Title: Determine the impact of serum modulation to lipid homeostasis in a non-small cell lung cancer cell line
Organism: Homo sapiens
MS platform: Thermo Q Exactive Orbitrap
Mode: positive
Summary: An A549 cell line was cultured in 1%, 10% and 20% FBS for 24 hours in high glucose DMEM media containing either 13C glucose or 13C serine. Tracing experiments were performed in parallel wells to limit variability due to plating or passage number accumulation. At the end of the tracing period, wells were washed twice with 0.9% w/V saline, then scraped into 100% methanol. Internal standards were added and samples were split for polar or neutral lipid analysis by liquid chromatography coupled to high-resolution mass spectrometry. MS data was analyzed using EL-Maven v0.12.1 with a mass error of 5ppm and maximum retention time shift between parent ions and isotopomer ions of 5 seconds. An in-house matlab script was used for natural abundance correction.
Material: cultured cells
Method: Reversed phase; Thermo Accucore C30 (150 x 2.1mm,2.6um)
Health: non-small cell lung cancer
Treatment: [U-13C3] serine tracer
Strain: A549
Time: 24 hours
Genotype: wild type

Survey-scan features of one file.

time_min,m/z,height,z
26.67,591.571,9.8e4,-
26.69,1062.940,1.0e5,1
26.69,578.437,7.8e4,-
26.70,869.793,1.7e5,1
26.71,1008.894,2.0e5,1
26.72,464.130,8.2e4,-
26.75,668.728,8.8e4,-
26.76,680.632,3.8e5,1
26.76,1333.321,2.0e5,-
26.76,1356.322,8.4e4,-
26.76,607.456,8.4e4,-
26.76,1335.329,8.2e4,-
26.76,565.353,7.7e4,-
26.77,844.780,1.4e5,-
26.77,991.865,1.2e5,1
26.77,566.560,8.9e4,-
26.79,1331.233,1.8e5,1
26.79,1334.325,1.7e5,-
26.80,843.776,2.4e5,-
26.80,565.556,2.2e5,-
26.81,989.918,7.8e4,-
26.83,965.849,2.4e5,1
26.83,696.665,1.6e5,1
26.84,1324.188,3.5e5,1
26.84,689.563,1.5e5,-
26.84,217.104,7.9e4,-
26.85,1345.248,8.0e4,1
26.88,694.649,4.3e5,1
26.93,1012.925,1.8e5,-
26.93,1063.944,7.8e4,-
26.95,322.177,7.8e4,-
26.95,720.664,2.4e5,1
26.95,1013.929,1.2e5,1
26.96,543.340,8.5e4,-
26.98,940.838,1.1e5,-
27.02,939.834,1.9e5,-
27.03,1293.219,1.3e5,1
27.05,647.573,3.9e5,1
27.05,594.160,2.2e5,-
27.06,1272.156,1.6e5,1
27.06,746.681,1.5e5,1
27.06,910.257,8.5e4,-
27.09,911.875,8.6e4,-
27.11,913.819,1.7e5,-
27.13,772.697,4.3e5,1
27.15,852.249,7.9e4,-
27.16,1000.926,1.6e5,1
27.16,914.823,1.1e5,-
27.17,649.631,9.0e4,-
27.19,1038.938,8.0e4,-
27.22,817.884,9.1e4,1
27.25,974.910,2.7e5,1
27.30,656.633,1.3e5,1
27.32,682.649,1.2e5,1
27.36,417.729,2.0e5,-
27.37,798.711,1.3e5,1
27.49,1062.941,3.0e5,1
27.53,948.895,1.7e5,1
27.55,893.872,8.2e4,-
27.56,1016.949,2.2e5,-
27.57,1036.926,2.6e5,1
27.60,1019.897,1.1e5,1
27.60,578.438,7.9e4,-
27.61,344.225,1.4e5,-
27.61,656.633,9.6e4,-
27.61,327.159,8.8e4,-
27.61,587.311,7.7e4,-
27.62,525.274,2.2e5,-
27.62,922.879,2.1e5,1
27.62,1038.937,1.1e5,-
27.62,788.573,8.1e4,-
27.64,696.758,9.8e4,-
27.65,993.882,1.9e5,1
27.67,866.853,3.7e5,1
27.68,505.496,9.1e4,-
27.68,284.294,7.8e4,-
27.73,269.153,1.6e5,-
27.73,541.793,7.8e4,-
27.78,566.572,9.7e4,-
27.80,1064.957,9.4e4,1
27.81,369.351,3.3e5,1
27.81,391.284,8.9e4,-
27.82,696.665,6.0e5,1
27.85,722.680,8.4e4,-
27.89,748.696,1.3e5,1
27.89,1132.314,8.7e4,-
27.89,1324.654,8.3e4,-
27.91,666.657,8.5e4,-
27.92,967.865,1.9e5,1
27.92,530.311,1.0e5,-
27.92,718.385,8.0e4,-
27.94,965.922,1.3e5,-
27.96,774.712,1.3e5,1
27.99,1280.350,9.6e4,-
28.03,941.850,1.4e5,1
28.04,800.727,8.3e4,-
28.06,938.902,3.4e5,1
28.10,464.130,8.1e4,-
28.12,670.649,4.4e5,1
28.12,369.351,3.6e5,1
28.13,675.605,9.9e4,1
28.25,1003.945,1.0e5,-
28.28,523.489,9.3e4,-
28.29,1002.941,1.3e5,-
28.33,403.232,1.0e5,-
28.35,976.926,2.6e5,-
28.36,324.237,9.3e4,-
28.38,977.929,1.7e5,1
28.38,1042.972,1.4e5,-
28.42,1043.975,1.1e5,-
28.42,520.395,7.9e4,-
28.44,1100.274,1.3e5,-
28.50,950.911,2.2e5,1
28.51,658.653,9.1e4,-
28.52,556.173,2.0e5,-
28.53,240.232,1.1e5,-
28.53,1356.323,1.0e5,-
28.54,724.790,8.3e4,-
28.59,894.884,7.8e4,-
28.61,1206.332,1.1e5,-
28.70,1021.913,9.1e4,1
28.71,566.541,9.5e4,-
28.72,594.601,9.0e4,-
28.81,369.351,1.3e5,-
28.81,397.237,1.1e5,-
28.81,491.374,8.2e4,-
28.82,724.696,2.4e5,1
28.82,995.896,2.2e5,1
28.83,992.948,5.4e5,1
28.83,652.187,1.7e5,-
28.83,229.001,8.5e4,-
28.84,406.138,1.8e5,-
28.85,287.200,1.3e5,-
28.87,777.729,1.0e5,-
28.88,389.111,4.1e5,-
28.89,776.727,1.5e5,-
28.92,969.881,1.6e5,1
28.93,329.174,8.8e4,-
28.98,480.157,4.4e5,-
28.99,503.107,9.3e4,-
28.99,836.842,8.7e4,-
29.00,224.063,1.4e5,-
29.00,613.163,8.2e4,-
29.07,464.131,7.9e4,-
29.08,848.515,8.3e4,-
29.09,978.941,8.1e4,-
29.10,788.572,8.2e4,-
29.11,549.416,1.1e5,-
29.11,1315.315,8.3e4,-
29.12,285.100,2.3e5,-
29.12,593.569,1.8e5,-
29.12,366.373,8.3e4,-
29.12,852.249,7.7e4,-
29.17,384.295,2.4e5,-
29.17,453.238,1.0e5,-
29.18,630.331,1.9e5,-
29.19,380.241,1.9e5,-
29.19,342.107,1.8e5,-
29.19,316.227,9.5e4,-
29.19,587.311,8.1e4,-
29.20,232.075,3.7e5,-
29.20,299.200,2.5e5,-
29.20,301.216,9.8e4,-
29.20,666.657,8.9e4,-
29.20,330.208,8.8e4,-
29.22,1004.957,1.4e5,1
29.23,371.162,1.7e5,-
29.26,313.273,8.7e4,-
29.28,292.133,1.7e5,-
29.29,465.127,8.8e4,-
29.30,322.176,7.9e4,-
29.32,269.190,1.6e5,-
29.32,300.061,1.1e5,-
29.32,299.164,1.0e5,-
29.34,498.469,1.2e5,-
29.38,303.143,3.3e5,-
29.38,978.941,1.2e5,1
29.38,225.060,1.1e5,-
29.39,446.119,9.6e4,-
29.39,718.385,8.4e4,-
29.40,342.336,8.2e4,-
29.41,283.030,8.2e4,-
29.45,908.235,1.5e5,-
29.45,1044.988,1.3e5,1
29.47,390.110,9.0e4,-
29.49,250.086,2.9e5,-
29.49,546.528,2.8e5,-
29.56,778.743,1.8e5,1
29.58,297.184,1.0e5,-
29.58,363.252,8.0e4,-
29.60,1122.275,9.9e4,-
29.61,780.211,2.0e5,-
29.61,253.195,1.1e5,-
29.62,616.463,6.1e5,-
29.62,525.470,9.3e4,-
29.62,999.288,8.3e4,-
29.63,555.176,3.0e5,-
29.63,630.191,2.0e5,-
29.63,343.295,1.6e5,-
29.63,630.622,1.3e5,-
